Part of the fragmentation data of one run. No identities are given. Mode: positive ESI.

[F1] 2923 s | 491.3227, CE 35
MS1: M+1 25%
M [5-20%]	228.090 / 360.108 / 361.327 / 374.124 / 473.330
S [20-50%]	227.176 / 266.101 / 279.177 / 280.256 / 326.084 / 327.064 / 375.162 / 474.340
Vs [>50%]	265.138

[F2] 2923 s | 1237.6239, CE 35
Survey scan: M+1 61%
S [20-50%]	629.444 / 731.380 / 766.136 / 802.728 / 907.589 / 941.680 / 1044.028 / 1120.448 / 1198.862
Vs [>50%]	605.366 / 924.951 / 1088.128 / 1172.509 / 1194.693

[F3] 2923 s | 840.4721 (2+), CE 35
W [<5%]	704.688 / 725.678
M [5-20%]	661.856 / 662.502 / 668.884 / 669.508 / 709.767 / 727.613 / 761.012 / 1223.586 / 1336.619 / 1435.806
Vs [>50%]	718.560 / 775.051

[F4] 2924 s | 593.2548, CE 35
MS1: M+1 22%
W [<5%]	242.992 / 416.234 / 428.266 / 556.232
M [5-20%]	258.077 / 399.122 / 427.182 / 461.046 / 475.141 / 574.230
S [20-50%]	319.185 / 575.220
Vs [>50%]	336.128 / 444.148

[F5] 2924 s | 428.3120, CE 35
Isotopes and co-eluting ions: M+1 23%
W [<5%]	262.092 / 263.102
M [5-20%]	156.119 / 279.267 / 410.186
S [20-50%]	269.172
Vs [>50%]	297.128

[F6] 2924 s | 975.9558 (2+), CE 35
M [5-20%]	615.528 / 838.547 / 894.526 / 1080.712 / 1686.782 / 1949.334 / 1951.684
S [20-50%]	881.892 / 917.479 / 1829.982 / 1936.601
Vs [>50%]	1837.328 / 1933.790 / 1939.191

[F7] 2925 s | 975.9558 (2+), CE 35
M [5-20%]	940.284 / 1736.891 / 1755.735 / 1878.144 / 1885.496 / 1903.630 / 1936.516 / 1937.771 / 1946.524
S [20-50%]	1911.730 / 1930.660 / 1943.034
Vs [>50%]	1890.618 / 1891.710

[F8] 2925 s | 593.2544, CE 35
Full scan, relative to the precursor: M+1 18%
W [<5%]	327.174 / 409.282 / 428.255 / 547.106
M [5-20%]	258.073 / 399.229 / 427.347 / 461.186 / 475.148 / 574.500
S [20-50%]	319.108 / 575.381
Vs [>50%]	336.112 / 444.081

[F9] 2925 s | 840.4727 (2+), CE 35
M [5-20%]	668.874 / 669.526 / 709.629 / 727.669 / 761.197 / 1223.713 / 1336.730 / 1337.707 / 1435.735
S [20-50%]	662.096
Vs [>50%]	718.398 / 719.025 / 774.878 / 775.546

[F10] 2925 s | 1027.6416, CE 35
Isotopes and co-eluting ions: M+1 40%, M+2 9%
M [5-20%]	589.290 / 636.590 / 670.427 / 712.419 / 1009.976
S [20-50%]	702.482 / 1009.332
Vs [>50%]	629.463 / 749.418 / 765.442 / 783.484 / 815.538 / 878.515 / 896.437

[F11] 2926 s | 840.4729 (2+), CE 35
M [5-20%]	725.714 / 761.108 / 766.251 / 1223.656 / 1336.662 / 1337.672 / 1435.705 / 1436.736
S [20-50%]	662.079 / 669.018
Vs [>50%]	718.389 / 719.042 / 774.957 / 775.593

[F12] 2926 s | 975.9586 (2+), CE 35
M [5-20%]	872.793 / 901.260 / 1672.138 / 1755.224 / 1877.816 / 1925.942 / 1933.192
S [20-50%]	917.336 / 1467.519 / 1875.629 / 1916.276 / 1927.088
Vs [>50%]	881.888 / 1938.080

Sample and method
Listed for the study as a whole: food metagenome, blank sample
Acquired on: LTQ-FT (Thermo Fisher Scientific)
Sample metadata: organism: food metagenome; food: Natto
Dataset: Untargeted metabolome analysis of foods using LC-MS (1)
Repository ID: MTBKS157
